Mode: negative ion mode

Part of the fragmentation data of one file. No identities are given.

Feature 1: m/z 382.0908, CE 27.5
mass=297.113 i=100
mass=266.095 i=27
mass=267.102 i=19
mass=296.106 i=19
mass=298.117 i=11
mass=279.102 i=9
mass=251.108 i=6
mass=278.095 i=5
mass=269.119 i=4
mass=238.064 i=4
mass=163.113 i=3
mass=239.109 i=3
mass=265.087 i=2
mass=382.089 i=2

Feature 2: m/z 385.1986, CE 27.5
mass=61.988 i=100
mass=130.087 i=5
mass=253.328 i=4
mass=357.629 i=4
mass=183.806 i=3
mass=54.377 i=3
mass=91.302 i=3
mass=67.331 i=3

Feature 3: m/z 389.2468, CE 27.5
mass=161.025 i=100
mass=133.029 i=58
mass=183.172 i=31
mass=55.951 i=30
mass=294.856 i=30

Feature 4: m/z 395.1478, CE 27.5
mass=313.145 i=100
mass=283.134 i=20
mass=255.139 i=16
mass=314.149 i=11
mass=295.134 i=8
mass=161.025 i=7
mass=267.140 i=5
mass=285.149 i=5
mass=284.137 i=2
mass=197.046 i=2
mass=359.078 i=2
mass=135.045 i=1
mass=256.143 i=1
mass=255.102 i=1

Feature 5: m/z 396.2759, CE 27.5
mass=96.960 i=100
mass=161.024 i=62
mass=311.168 i=36
mass=79.958 i=20
mass=179.036 i=18
mass=61.988 i=16
mass=118.047 i=14
mass=387.073 i=13
mass=82.006 i=13

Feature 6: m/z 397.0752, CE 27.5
mass=116.929 i=100
mass=379.065 i=35
mass=115.921 i=20
mass=295.134 i=15
mass=100.934 i=11
mass=99.926 i=10
mass=397.073 i=8
mass=267.140 i=7
mass=367.065 i=6
mass=380.067 i=6
mass=117.929 i=6
mass=61.988 i=5
mass=279.102 i=3
mass=363.033 i=3

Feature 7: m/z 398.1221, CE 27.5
mass=313.145 i=100
mass=283.134 i=21
mass=255.139 i=19
mass=314.148 i=11
mass=398.122 i=7
mass=295.134 i=7
mass=285.149 i=5
mass=267.139 i=5
mass=284.137 i=2
mass=256.111 i=2
mass=256.142 i=1
mass=61.988 i=1
mass=240.116 i=1
mass=255.104 i=1

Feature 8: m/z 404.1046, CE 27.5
mass=61.988 i=100

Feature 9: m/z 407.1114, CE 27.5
mass=281.119 i=100
mass=325.108 i=31
mass=265.087 i=21
mass=282.122 i=10
mass=237.093 i=9
mass=266.094 i=8
mass=295.098 i=5
mass=407.112 i=4
mass=253.123 i=4
mass=238.099 i=3
mass=326.112 i=3
mass=264.079 i=2
mass=251.072 i=2
mass=319.060 i=1

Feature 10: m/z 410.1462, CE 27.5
mass=135.045 i=100
mass=59.014 i=100
mass=148.053 i=76
mass=161.025 i=66
mass=177.035 i=51
mass=108.022 i=50
mass=71.014 i=46
mass=133.030 i=41
mass=152.012 i=40
mass=99.009 i=39
mass=96.960 i=37
mass=179.036 i=35
mass=143.047 i=34
mass=163.076 i=34

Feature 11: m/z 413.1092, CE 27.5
mass=161.025 i=100
mass=251.078 i=71
mass=89.025 i=67
mass=413.107 i=60
mass=59.014 i=43
mass=71.014 i=34
mass=133.030 i=29
mass=145.030 i=24
mass=101.025 i=23
mass=135.045 i=14
mass=113.025 i=14
mass=85.030 i=13
mass=119.035 i=10
mass=179.035 i=8

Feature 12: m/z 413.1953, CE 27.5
mass=331.192 i=100
mass=301.181 i=27
mass=271.171 i=17
mass=80.917 i=15
mass=332.195 i=13
mass=283.171 i=6
mass=383.171 i=5
mass=302.185 i=3
mass=272.175 i=1
mass=313.181 i=1
mass=227.110 i=1
mass=65.968 i=1
mass=260.940 i=1

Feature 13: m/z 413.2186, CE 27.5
mass=59.014 i=100
mass=71.014 i=2
mass=89.025 i=1

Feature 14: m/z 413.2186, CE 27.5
mass=59.014 i=100
mass=71.014 i=2
mass=89.025 i=1

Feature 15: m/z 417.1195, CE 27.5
mass=121.030 i=100
mass=122.033 i=4
mass=59.014 i=2
mass=135.045 i=1

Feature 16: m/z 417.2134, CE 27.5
mass=59.014 i=100
mass=69.486 i=4
mass=69.489 i=2
mass=381.808 i=1

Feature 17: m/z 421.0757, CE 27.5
mass=191.056 i=100
mass=421.076 i=9
mass=85.030 i=8
mass=78.919 i=5
mass=192.060 i=4
mass=93.035 i=3
mass=127.040 i=2
mass=87.009 i=2
mass=59.014 i=1
mass=70.020 i=1

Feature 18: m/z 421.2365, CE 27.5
mass=163.113 i=100
mass=339.233 i=62
mass=161.025 i=11
mass=340.237 i=8
mass=61.988 i=4
mass=164.116 i=3
mass=133.030 i=3
mass=359.079 i=3
mass=135.046 i=2
mass=227.106 i=2
mass=93.890 i=2

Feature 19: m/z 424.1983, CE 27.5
mass=61.988 i=100
mass=116.929 i=8
mass=361.201 i=4
mass=251.158 i=3

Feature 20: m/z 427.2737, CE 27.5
mass=161.025 i=100
mass=133.030 i=27
mass=427.274 i=8
mass=59.014 i=7
mass=150.033 i=7

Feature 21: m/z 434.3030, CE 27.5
mass=391.297 i=100
mass=121.029 i=45
mass=70.000 i=41
mass=61.988 i=32
mass=304.732 i=24
mass=197.061 i=24
mass=70.003 i=23
mass=182.128 i=22
mass=131.844 i=20

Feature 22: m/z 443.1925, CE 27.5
mass=443.198 i=100
mass=263.129 i=64
mass=59.014 i=61
mass=71.014 i=57
mass=175.040 i=38
mass=160.017 i=34
mass=89.025 i=28
mass=281.139 i=22
mass=101.025 i=18
mass=265.145 i=15
mass=193.051 i=14
mass=113.025 i=10
mass=134.038 i=10
mass=85.030 i=9

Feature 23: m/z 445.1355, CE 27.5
mass=161.025 i=100
mass=445.132 i=63
mass=150.032 i=30
mass=133.030 i=29
mass=389.103 i=21
mass=113.025 i=17
mass=59.014 i=17
mass=121.030 i=13
mass=71.014 i=12
mass=135.045 i=11
mass=89.025 i=9
mass=85.030 i=8
mass=101.025 i=7
mass=179.035 i=7

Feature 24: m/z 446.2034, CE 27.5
mass=69.132 i=100
mass=59.014 i=68
mass=428.436 i=20
mass=295.061 i=17
mass=314.518 i=17
mass=52.254 i=17
mass=127.649 i=16
mass=54.591 i=16
mass=93.648 i=15
mass=94.766 i=15

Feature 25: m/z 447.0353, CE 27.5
mass=201.026 i=100
mass=59.014 i=71
mass=283.029 i=20
mass=202.027 i=9
mass=152.012 i=8
mass=157.036 i=6
mass=109.030 i=5
mass=108.022 i=5
mass=153.020 i=4
mass=141.017 i=4
mass=284.031 i=2
mass=123.045 i=2
mass=159.015 i=2
mass=153.056 i=1

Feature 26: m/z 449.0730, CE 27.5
mass=137.025 i=100
mass=88.988 i=63
mass=161.025 i=29
mass=134.038 i=19
mass=112.988 i=16
mass=193.050 i=12
mass=60.993 i=11
mass=307.046 i=10
mass=133.030 i=8
mass=59.014 i=8
mass=233.046 i=6
mass=267.066 i=6
mass=359.076 i=5
mass=135.045 i=5

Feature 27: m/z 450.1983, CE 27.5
mass=61.988 i=100
mass=135.045 i=17
mass=136.049 i=7
mass=59.014 i=5
mass=153.020 i=4
mass=179.035 i=3
mass=71.014 i=3
mass=197.046 i=2
mass=72.993 i=2
mass=390.215 i=2
mass=180.039 i=2
mass=137.025 i=1
mass=198.050 i=1
mass=168.044 i=1

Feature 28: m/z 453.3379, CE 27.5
mass=453.338 i=100
mass=70.061 i=4
mass=61.988 i=4

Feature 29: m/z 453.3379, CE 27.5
mass=453.338 i=100
mass=407.333 i=2
mass=69.702 i=1
mass=97.066 i=1

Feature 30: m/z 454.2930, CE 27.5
mass=61.988 i=100
mass=69.737 i=4
mass=287.138 i=1
mass=75.294 i=1
mass=55.255 i=1
mass=95.479 i=1
mass=173.331 i=1
mass=53.029 i=1
mass=55.528 i=1
mass=63.740 i=1
mass=159.431 i=1
mass=258.522 i=1

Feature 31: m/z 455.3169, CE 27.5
mass=455.317 i=100
mass=391.300 i=1
mass=409.312 i=1

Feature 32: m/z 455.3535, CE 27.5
mass=455.354 i=100
mass=69.191 i=1

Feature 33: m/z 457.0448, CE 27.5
mass=96.960 i=100
mass=79.957 i=3
mass=161.025 i=3

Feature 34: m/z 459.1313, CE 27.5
mass=135.045 i=100
mass=161.025 i=74
mass=98.956 i=32
mass=96.960 i=23
mass=133.030 i=22
mass=323.078 i=21
mass=459.130 i=15
mass=179.035 i=7
mass=297.098 i=6
mass=98.964 i=5
mass=115.077 i=4
mass=99.926 i=4
mass=162.028 i=4
mass=101.061 i=3

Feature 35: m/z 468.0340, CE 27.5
mass=184.010 i=100
mass=326.022 i=31
mass=185.012 i=7
mass=327.022 i=5
mass=404.030 i=5
mass=320.007 i=3
mass=140.021 i=3
mass=59.014 i=2
mass=362.018 i=2
mass=183.015 i=2
mass=277.995 i=2
mass=61.988 i=1
mass=405.026 i=1

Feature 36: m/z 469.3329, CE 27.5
mass=469.333 i=100
mass=61.989 i=1
mass=353.400 i=1
mass=451.286 i=1

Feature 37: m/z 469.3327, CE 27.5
mass=469.333 i=100

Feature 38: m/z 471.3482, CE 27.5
mass=471.348 i=100
mass=71.034 i=1

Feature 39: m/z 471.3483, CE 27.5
mass=471.348 i=100
mass=69.651 i=1
mass=407.334 i=1

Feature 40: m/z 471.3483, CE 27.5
mass=471.348 i=100
mass=69.850 i=1

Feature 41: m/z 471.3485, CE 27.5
mass=471.348 i=100
mass=69.746 i=1

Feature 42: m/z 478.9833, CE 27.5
mass=201.026 i=100
mass=59.014 i=79
mass=283.029 i=21
mass=217.003 i=12
mass=202.027 i=7
mass=157.036 i=6
mass=293.000 i=4
mass=141.017 i=4
mass=299.005 i=2
mass=174.992 i=2
mass=170.978 i=2
mass=78.959 i=2
mass=159.015 i=2
mass=72.993 i=1

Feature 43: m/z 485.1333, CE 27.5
mass=96.960 i=100
mass=59.014 i=10
mass=387.167 i=10
mass=305.071 i=10
mass=263.060 i=5
mass=425.113 i=5
mass=485.127 i=4
mass=251.061 i=3
mass=79.957 i=3
mass=189.067 i=2
mass=71.014 i=2
mass=365.092 i=2
mass=133.030 i=2
mass=160.977 i=2

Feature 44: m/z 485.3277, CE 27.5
mass=485.328 i=100
mass=69.885 i=1
mass=73.029 i=1

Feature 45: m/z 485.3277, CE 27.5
mass=485.328 i=100
mass=421.309 i=2
mass=441.337 i=1
mass=393.319 i=1
mass=71.047 i=1

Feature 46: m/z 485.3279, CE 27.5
mass=485.328 i=100
mass=421.313 i=1

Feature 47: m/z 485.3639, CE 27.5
mass=485.363 i=100
mass=467.351 i=15
mass=439.357 i=6
mass=181.858 i=3
mass=380.923 i=3
mass=187.815 i=3

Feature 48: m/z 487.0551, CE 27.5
mass=96.960 i=100
mass=79.957 i=3
mass=161.025 i=2

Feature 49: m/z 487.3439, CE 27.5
mass=487.343 i=100
mass=457.130 i=7
mass=267.103 i=2
mass=425.103 i=2
mass=443.354 i=2
mass=198.986 i=1
mass=71.007 i=1
mass=236.771 i=1
mass=384.245 i=1
mass=58.028 i=1

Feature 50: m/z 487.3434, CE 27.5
mass=487.344 i=100
mass=69.152 i=1

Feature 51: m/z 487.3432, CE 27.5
mass=487.344 i=100

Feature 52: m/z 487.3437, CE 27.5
mass=487.344 i=100

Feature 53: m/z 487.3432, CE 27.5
mass=487.343 i=100
mass=69.074 i=2
mass=409.311 i=1

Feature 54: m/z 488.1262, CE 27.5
mass=61.988 i=100
mass=59.014 i=1

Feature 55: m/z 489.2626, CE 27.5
mass=135.045 i=100
mass=292.271 i=88
mass=112.098 i=85
mass=60.045 i=81
mass=195.096 i=79
mass=59.014 i=74

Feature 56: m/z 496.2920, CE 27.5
mass=69.187 i=100
mass=98.226 i=45
mass=69.191 i=37
mass=161.025 i=32
mass=75.428 i=23
mass=410.738 i=22
mass=225.307 i=22
mass=114.032 i=19
mass=112.468 i=19
mass=120.509 i=19
mass=68.714 i=18

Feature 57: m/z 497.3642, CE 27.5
mass=497.365 i=100
mass=158.136 i=5
mass=410.085 i=5
mass=54.003 i=5
mass=246.005 i=4
mass=429.692 i=4
mass=84.073 i=4

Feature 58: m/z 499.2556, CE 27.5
mass=59.014 i=100

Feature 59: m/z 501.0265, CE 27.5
mass=217.003 i=100
mass=59.014 i=83
mass=359.014 i=62
mass=201.026 i=35
mass=174.993 i=20
mass=292.963 i=7
mass=360.016 i=6
mass=334.972 i=4
mass=343.037 i=4
mass=178.951 i=4
mass=192.961 i=3
mass=250.952 i=3
mass=73.030 i=3
mass=70.941 i=3

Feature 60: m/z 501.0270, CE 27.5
mass=217.003 i=100
mass=59.014 i=84
mass=359.015 i=60
mass=201.026 i=34
mass=174.993 i=24
mass=360.017 i=4
mass=157.036 i=3
mass=380.982 i=3
mass=343.036 i=2
mass=218.007 i=2
mass=111.020 i=2
mass=202.028 i=1
mass=288.956 i=1
mass=132.982 i=1

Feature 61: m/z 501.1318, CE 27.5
mass=78.959 i=100
mass=357.089 i=50
mass=96.970 i=24
mass=501.131 i=11
mass=359.098 i=10
mass=59.014 i=6
mass=399.100 i=5
mass=197.046 i=5
mass=381.067 i=4
mass=141.005 i=4
mass=153.056 i=2
mass=239.055 i=2
mass=279.036 i=2
mass=439.131 i=2

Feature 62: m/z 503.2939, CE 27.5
mass=277.217 i=100
mass=213.892 i=67
mass=69.952 i=66

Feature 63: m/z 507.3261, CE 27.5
mass=279.224 i=100
mass=278.221 i=79
mass=277.218 i=69
mass=152.995 i=40
mass=69.094 i=37
mass=471.352 i=21
mass=78.959 i=21
mass=69.090 i=17
mass=72.993 i=13
mass=135.045 i=13
mass=197.046 i=12
mass=321.044 i=11
mass=341.142 i=10
mass=53.895 i=10

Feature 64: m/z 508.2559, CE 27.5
mass=72.993 i=100
mass=135.045 i=90
mass=161.024 i=77
mass=197.044 i=68
mass=59.014 i=60
mass=61.988 i=60
mass=194.784 i=59

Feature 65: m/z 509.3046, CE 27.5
mass=509.304 i=100
mass=442.395 i=33
mass=292.053 i=26
mass=255.758 i=24

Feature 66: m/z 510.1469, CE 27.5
mass=61.988 i=100
mass=153.056 i=2
mass=123.046 i=1

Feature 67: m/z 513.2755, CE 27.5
mass=513.276 i=100
mass=455.317 i=71
mass=456.320 i=5
mass=409.312 i=1
mass=229.762 i=1
mass=389.393 i=1

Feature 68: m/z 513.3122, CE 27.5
mass=513.311 i=100
mass=455.353 i=72
mass=456.356 i=7
mass=311.050 i=1
mass=332.831 i=1
mass=62.995 i=1

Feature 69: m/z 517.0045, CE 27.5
mass=217.003 i=100
mass=59.014 i=67
mass=374.992 i=54
mass=174.993 i=30
mass=359.015 i=14
mass=201.026 i=7
mass=375.995 i=2
mass=132.982 i=2
mass=218.007 i=2

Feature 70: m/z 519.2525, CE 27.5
mass=321.041 i=100
mass=339.051 i=31
mass=109.030 i=22
mass=185.024 i=16
mass=279.030 i=16
mass=295.061 i=15
mass=293.046 i=13
mass=277.051 i=12
mass=265.052 i=9
mass=322.044 i=9
mass=249.056 i=9
mass=135.045 i=8
mass=280.038 i=7
mass=251.035 i=7

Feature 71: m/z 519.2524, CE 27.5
mass=321.040 i=100
mass=339.051 i=36
mass=508.595 i=33
mass=374.941 i=29
mass=218.038 i=27
mass=292.342 i=25

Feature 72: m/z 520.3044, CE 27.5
mass=520.305 i=100
mass=455.317 i=21
mass=160.842 i=1
mass=161.024 i=1
mass=89.956 i=1

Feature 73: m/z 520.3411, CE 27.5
mass=520.341 i=100
mass=455.354 i=13
mass=510.676 i=2
mass=86.929 i=2
mass=115.114 i=2

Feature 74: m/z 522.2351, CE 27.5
mass=99.045 i=100
mass=135.045 i=33
mass=161.025 i=18
mass=179.035 i=12
mass=136.049 i=7
mass=133.030 i=5
mass=59.014 i=5
mass=393.691 i=3
mass=72.993 i=3
mass=284.107 i=3
mass=61.988 i=3
mass=334.183 i=3
mass=361.163 i=3
mass=55.911 i=2

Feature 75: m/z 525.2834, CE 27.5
mass=135.046 i=100
mass=161.025 i=91
mass=179.035 i=75
mass=133.030 i=65
mass=283.124 i=50
mass=253.218 i=50

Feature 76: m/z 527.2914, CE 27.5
mass=527.291 i=100
mass=469.333 i=59
mass=470.336 i=4
mass=87.091 i=1
mass=149.019 i=1

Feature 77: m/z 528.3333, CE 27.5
mass=69.100 i=100
mass=118.862 i=17
mass=151.829 i=16

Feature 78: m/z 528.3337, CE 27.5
mass=447.133 i=100
mass=161.024 i=71
mass=292.201 i=70
mass=61.988 i=61
mass=59.014 i=49
mass=133.030 i=36
mass=193.862 i=33
mass=78.959 i=32
mass=119.935 i=31

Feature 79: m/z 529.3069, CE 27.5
mass=529.305 i=100
mass=471.348 i=80
mass=472.350 i=6
mass=423.328 i=1

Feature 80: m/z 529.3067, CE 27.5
mass=529.307 i=100
mass=471.348 i=62
mass=472.351 i=4
mass=407.330 i=1

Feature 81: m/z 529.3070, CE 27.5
mass=529.307 i=100
mass=471.348 i=70
mass=472.352 i=6
mass=162.826 i=1
mass=524.993 i=1

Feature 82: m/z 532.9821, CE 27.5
mass=217.003 i=100
mass=59.014 i=68
mass=374.992 i=65
mass=174.993 i=33
mass=375.998 i=2
mass=218.006 i=2
mass=132.982 i=1
mass=192.959 i=1
mass=191.057 i=1
mass=194.956 i=1

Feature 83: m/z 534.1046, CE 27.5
mass=161.025 i=100
mass=372.071 i=63
mass=331.192 i=62
mass=133.030 i=36
mass=296.057 i=29
mass=340.047 i=18
mass=135.045 i=16
mass=372.111 i=13
mass=255.054 i=12
mass=268.062 i=12
mass=283.049 i=11
mass=72.993 i=10
mass=357.050 i=9
mass=295.049 i=9

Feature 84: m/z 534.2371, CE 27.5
mass=279.233 i=100
mass=476.279 i=62
mass=78.959 i=28
mass=534.239 i=16
mass=196.038 i=11
mass=140.012 i=7
mass=280.236 i=3
mass=477.283 i=3
mass=366.271 i=3
mass=337.193 i=2
mass=214.049 i=2
mass=152.996 i=2
mass=135.046 i=2

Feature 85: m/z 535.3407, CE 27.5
mass=453.337 i=100
mass=535.341 i=36
mass=454.340 i=8
mass=149.941 i=2
mass=62.984 i=2
mass=94.090 i=1

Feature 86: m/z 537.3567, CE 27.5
mass=455.354 i=100
mass=537.357 i=52
mass=456.357 i=9

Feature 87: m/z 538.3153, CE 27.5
mass=61.988 i=100
mass=538.315 i=97
mass=453.338 i=26
mass=454.340 i=4
mass=456.350 i=1
mass=453.401 i=1

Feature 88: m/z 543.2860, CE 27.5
mass=543.286 i=100
mass=485.327 i=53
mass=486.329 i=5
mass=69.119 i=4

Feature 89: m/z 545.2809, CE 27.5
mass=471.348 i=100
mass=545.281 i=59
mass=472.350 i=6
mass=78.959 i=6
mass=196.895 i=4
mass=193.908 i=3
mass=99.926 i=2
mass=527.157 i=1
mass=116.928 i=1
mass=179.891 i=1
mass=100.934 i=1
mass=423.326 i=1
mass=487.860 i=1

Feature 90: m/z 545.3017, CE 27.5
mass=545.301 i=100
mass=487.343 i=62
mass=488.346 i=4

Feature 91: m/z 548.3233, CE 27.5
mass=61.988 i=100
mass=488.346 i=11
mass=186.104 i=8
mass=175.115 i=8
mass=160.062 i=8
